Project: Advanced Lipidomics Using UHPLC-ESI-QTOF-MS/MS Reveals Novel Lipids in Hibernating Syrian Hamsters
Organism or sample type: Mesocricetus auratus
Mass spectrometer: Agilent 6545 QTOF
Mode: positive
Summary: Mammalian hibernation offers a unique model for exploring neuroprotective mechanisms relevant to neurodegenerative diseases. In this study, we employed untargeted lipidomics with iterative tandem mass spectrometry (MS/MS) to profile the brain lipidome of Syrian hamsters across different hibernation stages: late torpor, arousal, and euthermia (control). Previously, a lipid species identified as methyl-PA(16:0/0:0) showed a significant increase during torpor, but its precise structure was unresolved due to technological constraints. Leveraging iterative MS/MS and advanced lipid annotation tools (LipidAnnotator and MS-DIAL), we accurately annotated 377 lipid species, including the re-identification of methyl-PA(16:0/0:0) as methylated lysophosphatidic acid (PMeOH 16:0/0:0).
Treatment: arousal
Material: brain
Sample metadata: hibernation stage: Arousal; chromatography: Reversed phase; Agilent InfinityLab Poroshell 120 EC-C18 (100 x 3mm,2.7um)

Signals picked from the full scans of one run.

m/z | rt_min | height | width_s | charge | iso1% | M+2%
981.847 | 14.22 | 6.7e2 | 28 | - | - | -
351.194 | 14.22 | 6.7e2 | 27 | - | - | -
358.367 | 14.22 | 5.6e2 | 17 | - | - | -
213.045 | 14.24 | 1.5e3 | 319 | - | - | -
906.859 | 14.24 | 1.1e3 | 9 | 1 | 66 | -
325.227 | 14.24 | 9.9e2 | 352 | - | - | -
273.184 | 14.24 | 6.5e2 | 16 | - | - | -
172.133 | 14.24 | 5.3e2 | 10 | - | - | -
822.838 | 14.26 | 1.2e3 | 11 | 1 | 63 | -
132.138 | 14.26 | 8.9e2 | 69 | - | - | -
481.025 | 14.26 | 7.1e2 | 185 | - | - | -
991.901 | 14.26 | 5.9e2 | 23 | - | - | -
341.397 | 14.26 | 5.6e2 | 15 | - | - | -
333.334 | 14.27 | 1.4e3 | 415 | - | - | -
131.162 | 14.27 | 1.2e3 | 228 | - | - | -
485.439 | 14.27 | 7.7e2 | 21 | - | - | -
300.289 | 14.27 | 5.4e2 | 15 | - | - | -
815.709 | 14.29 | 3.0e3 | 14 | 1 | 59 | 18
831.683 | 14.29 | 2.7e3 | 15 | 1 | 63 | 34
110.084 | 14.29 | 1.0e3 | 65 | - | - | -
465.388 | 14.29 | 8.3e2 | 92 | - | - | -
333.299 | 14.29 | 5.0e2 | 8 | - | - | -
836.770 | 14.31 | 2.2e3 | 15 | - | - | -
751.729 | 14.31 | 1.2e3 | 25 | 1 | 49 | -
226.988 | 14.31 | 1.1e3 | 12 | - | - | -
867.740 | 14.31 | 7.5e2 | 16 | 1 | 63 | -
256.299 | 14.31 | 5.7e2 | 23 | - | - | -
224.212 | 14.31 | 5.6e2 | 33 | - | - | -
227.216 | 14.31 | 5.4e2 | 26 | - | - | -
165.137 | 14.31 | 5.3e2 | 15 | - | - | -
922.864 | 14.31 | 5.2e2 | 15 | - | - | -
904.815 | 14.32 | 2.4e3 | 15 | - | - | -
862.784 | 14.32 | 1.3e3 | 17 | - | - | -
841.725 | 14.32 | 1.1e3 | 15 | 1 | 55 | -
117.147 | 14.32 | 8.4e2 | 26 | - | - | -
571.429 | 14.32 | 6.9e2 | 8 | - | - | -
181.170 | 14.32 | 6.7e2 | 95 | - | - | -
440.357 | 14.32 | 5.6e2 | 23 | - | - | -
857.699 | 14.34 | 9.4e2 | 16 | - | - | -
795.753 | 14.34 | 8.1e2 | 5 | - | - | -
334.222 | 14.34 | 5.4e2 | 5 | - | - | -
680.480 | 14.34 | 5.1e2 | 7 | - | - | -
277.146 | 14.34 | 5.0e2 | 8 | - | - | -
883.717 | 14.36 | 6.4e2 | 13 | - | - | -
936.861 | 14.36 | 5.8e2 | 8 | - | - | -
457.290 | 14.36 | 5.6e2 | 6 | - | - | -
995.859 | 14.37 | 2.5e3 | 11 | 1 | 74 | 29
929.828 | 14.37 | 1.4e3 | 15 | 1 | 52 | -
142.140 | 14.37 | 1.0e3 | 12 | - | - | -
227.001 | 14.37 | 9.4e2 | 12 | - | - | -
800.974 | 14.37 | 6.6e2 | 174 | - | - | -
586.458 | 14.37 | 5.8e2 | 7 | - | - | -
241.039 | 14.39 | 2.9e3 | 346 | - | - | -
298.346 | 14.39 | 9.7e2 | 185 | - | - | -
170.998 | 14.39 | 6.6e2 | 12 | - | - | -
116.107 | 14.39 | 6.3e2 | 46 | - | - | -
765.745 | 14.39 | 6.3e2 | 30 | - | - | -
558.437 | 14.39 | 5.9e2 | 64 | - | - | -
379.281 | 14.39 | 5.9e2 | 49 | - | - | -
955.839 | 14.39 | 5.4e2 | 14 | - | - | -
140.143 | 14.41 | 1.1e3 | 352 | - | - | -
338.255 | 14.41 | 6.9e2 | 171 | - | - | -
522.953 | 14.41 | 6.1e2 | 67 | - | - | -
454.373 | 14.41 | 5.8e2 | 84 | - | - | -
484.384 | 14.41 | 5.8e2 | 60 | - | - | -
760.578 | 14.41 | 5.4e2 | 35 | - | - | -
550.989 | 14.41 | 5.1e2 | 45 | - | - | -
305.303 | 14.42 | 3.5e3 | 413 | - | - | -
920.910 | 14.42 | 9.8e2 | 12 | 1 | 87 | -
258.278 | 14.42 | 5.3e2 | 12 | - | - | -
323.006 | 14.44 | 1.7e3 | 342 | - | - | -
136.112 | 14.44 | 7.9e2 | 65 | - | - | -
215.983 | 14.44 | 7.6e2 | 94 | - | - | -
267.053 | 14.44 | 6.8e2 | 9 | - | - | -
484.411 | 14.44 | 5.8e2 | 34 | - | - | -
736.997 | 14.44 | 5.5e2 | 71 | - | - | -
469.317 | 14.44 | 5.4e2 | 20 | - | - | -
477.031 | 14.44 | 5.2e2 | 6 | - | - | -
702.974 | 14.44 | 5.0e2 | 17 | - | - | -
122.055 | 14.44 | 5.0e2 | 15 | - | - | -
112.095 | 14.46 | 2.0e3 | 374 | - | - | -
964.935 | 14.46 | 7.3e2 | 10 | 1 | 83 | -
154.141 | 14.46 | 7.3e2 | 142 | - | - | -
187.032 | 14.46 | 5.1e2 | 18 | - | - | -
198.993 | 14.47 | 1.3e3 | 349 | - | - | -
427.388 | 14.47 | 7.1e2 | 144 | - | - | -
984.878 | 14.47 | 5.7e2 | 4 | - | - | -
392.354 | 14.47 | 5.7e2 | 24 | - | - | -
177.013 | 14.47 | 5.0e2 | 23 | - | - | -
667.643 | 14.51 | 5.8e2 | 13 | - | - | -
549.972 | 14.51 | 5.4e2 | 10 | - | - | -
528.435 | 14.52 | 5.7e2 | 15 | - | - | -
810.972 | 14.52 | 5.6e2 | 4 | - | - | -
214.011 | 14.52 | 5.0e2 | 22 | - | - | -
105.029 | 14.54 | 4.6e3 | 351 | - | - | -
907.772 | 14.54 | 3.6e3 | 8 | 1 | 73 | 24
923.746 | 14.54 | 3.3e3 | 8 | 1 | 63 | 28
192.138 | 14.54 | 7.5e2 | 100 | - | - | -
167.964 | 14.54 | 6.2e2 | 40 | - | - | -
430.292 | 14.54 | 6.2e2 | 50 | - | - | -
120.984 | 14.54 | 5.9e2 | 27 | - | - | -
696.438 | 14.54 | 5.0e2 | 10 | - | - | -
881.757 | 14.56 | 1.8e3 | 10 | 1 | 69 | 25
128.125 | 14.56 | 1.3e3 | 12 | - | - | -
401.348 | 14.56 | 1.2e3 | 246 | - | - | -
485.440 | 14.56 | 6.6e2 | 16 | - | - | -
334.222 | 14.56 | 6.3e2 | 8 | - | - | -
613.476 | 14.56 | 5.7e2 | 166 | - | - | -
298.962 | 14.56 | 5.0e2 | 9 | - | - | -
876.801 | 14.57 | 3.5e3 | 11 | - | - | -
855.741 | 14.57 | 1.7e3 | 11 | 1 | 71 | -
897.732 | 14.57 | 1.6e3 | 12 | 1 | 73 | 28
969.858 | 14.57 | 7.7e2 | 17 | 1 | 79 | -
138.091 | 14.57 | 6.1e2 | 32 | - | - | -
565.967 | 14.57 | 5.5e2 | 65 | - | - | -
270.315 | 14.57 | 5.4e2 | 33 | - | - | -
585.445 | 14.57 | 5.3e2 | 38 | - | - | -
845.699 | 14.59 | 4.5e3 | 9 | 1 | 57 | 27
140.126 | 14.59 | 1.9e3 | 384 | - | - | -
358.368 | 14.59 | 6.3e2 | 8 | - | - | -
848.857 | 14.59 | 5.3e2 | 6 | - | - | -
850.785 | 14.61 | 3.6e3 | 10 | - | - | -
871.715 | 14.61 | 1.4e3 | 11 | 1 | 55 | -
227.216 | 14.61 | 6.2e2 | 31 | - | - | -
150.127 | 14.61 | 6.2e2 | 22 | - | - | -
440.358 | 14.61 | 6.0e2 | 15 | - | - | -
221.117 | 14.62 | 9.3e2 | 32 | - | - | -
217.104 | 14.62 | 5.8e2 | 6 | - | - | -
538.948 | 14.62 | 5.4e2 | 29 | - | - | -
327.381 | 14.64 | 1.2e3 | 355 | - | - | -
273.184 | 14.64 | 6.2e2 | 39 | - | - | -
123.091 | 14.64 | 4.9e2 | 26 | - | - | -
184.133 | 14.66 | 7.3e2 | 7 | - | - | -
108.081 | 14.66 | 6.0e2 | 8 | - | - | -
507.393 | 14.66 | 5.0e2 | 16 | - | - | -
371.228 | 14.67 | 5.6e2 | 36 | - | - | -
367.033 | 14.69 | 7.6e2 | 82 | - | - | -
780.762 | 14.69 | 6.0e2 | 7 | - | - | -
586.463 | 14.69 | 5.8e2 | 26 | - | - | -
142.159 | 14.69 | 5.6e2 | 30 | - | - | -
349.020 | 14.69 | 5.6e2 | 32 | - | - | -
267.017 | 14.71 | 1.2e3 | 254 | - | - | -
256.977 | 14.71 | 9.4e2 | 158 | - | - | -
339.038 | 14.71 | 5.5e2 | 38 | - | - | -
961.936 | 14.71 | 5.2e2 | 6 | 1 | 88 | -
432.280 | 14.74 | 2.7e3 | 427 | - | - | -
393.297 | 14.74 | 8.2e2 | 104 | - | - | -
779.760 | 14.74 | 8.1e2 | 23 | - | - | -
558.442 | 14.74 | 5.2e2 | 8 | - | - | -
898.969 | 14.74 | 5.2e2 | 7 | - | - | -
479.405 | 14.76 | 1.2e3 | 350 | - | - | -
272.258 | 14.76 | 9.2e2 | 197 | - | - | -
101.060 | 14.76 | 5.8e2 | 38 | - | - | -
279.159 | 14.77 | 8.2e2 | 331 | - | - | -
599.461 | 14.77 | 6.5e2 | 135 | - | - | -
777.781 | 14.77 | 5.5e2 | 9 | - | - | -
881.819 | 14.79 | 1.6e3 | 18 | - | - | -
934.894 | 14.79 | 1.1e3 | 9 | 1 | 70 | -
844.744 | 14.79 | 8.8e2 | 16 | - | - | -
773.641 | 14.79 | 5.1e2 | 15 | - | - | -
1009.876 | 14.81 | 8.8e2 | 24 | 1 | 61 | -
144.102 | 14.81 | 6.2e2 | 47 | - | - | -
109.102 | 14.81 | 5.6e2 | 8 | - | - | -
128.126 | 14.82 | 1.5e3 | 28 | - | - | -
521.336 | 14.82 | 5.8e2 | 72 | - | - | -
167.964 | 14.82 | 5.4e2 | 17 | - | - | -
337.179 | 14.84 | 6.6e2 | 57 | - | - | -
122.096 | 14.84 | 6.3e2 | 28 | - | - | -
890.814 | 14.84 | 5.2e2 | 7 | - | - | -
419.275 | 14.86 | 9.3e2 | 341 | - | - | -
864.799 | 14.86 | 8.4e2 | 22 | - | - | -
151.122 | 14.86 | 7.0e2 | 45 | - | - | -
525.015 | 14.86 | 5.7e2 | 17 | - | - | -
906.833 | 14.87 | 1.4e3 | 18 | - | - | -
116.107 | 14.87 | 5.3e2 | 6 | - | - | -
326.378 | 14.89 | 4.3e3 | 423 | - | - | -
155.154 | 14.89 | 4.0e3 | 382 | - | - | -
838.784 | 14.89 | 3.1e3 | 16 | 1 | 59 | 17
843.740 | 14.89 | 1.4e3 | 17 | - | - | -
660.990 | 14.89 | 1.1e3 | 338 | - | - | -
477.030 | 14.89 | 6.6e2 | 35 | - | - | -
859.715 | 14.91 | 1.3e3 | 19 | 1 | 75 | -
388.317 | 14.91 | 1.2e3 | 359 | - | - | -
244.955 | 14.91 | 1.1e3 | 347 | - | - | -
931.844 | 14.91 | 1.0e3 | 16 | 1 | 70 | -
457.410 | 14.91 | 7.3e2 | 211 | - | - | -
284.178 | 14.91 | 6.0e2 | 10 | - | - | -
276.144 | 14.92 | 2.3e3 | 386 | 1 | 16 | -
905.828 | 14.92 | 2.1e3 | 19 | - | - | -
437.353 | 14.92 | 7.3e2 | 225 | - | - | -
268.300 | 14.92 | 7.1e2 | 240 | - | - | -
168.149 | 14.92 | 6.6e2 | 20 | - | - | -
453.165 | 14.92 | 6.2e2 | 25 | - | - | -
184.133 | 14.92 | 5.9e2 | 25 | - | - | -
824.516 | 14.92 | 5.8e2 | 25 | - | - | -
1024.895 | 14.94 | 6.2e2 | 32 | - | - | -
270.999 | 14.96 | 5.8e2 | 35 | - | - | -
415.273 | 14.97 | 8.3e2 | 123 | - | - | -
117.147 | 14.97 | 8.1e2 | 23 | - | - | -
466.370 | 14.97 | 5.4e2 | 20 | - | - | -
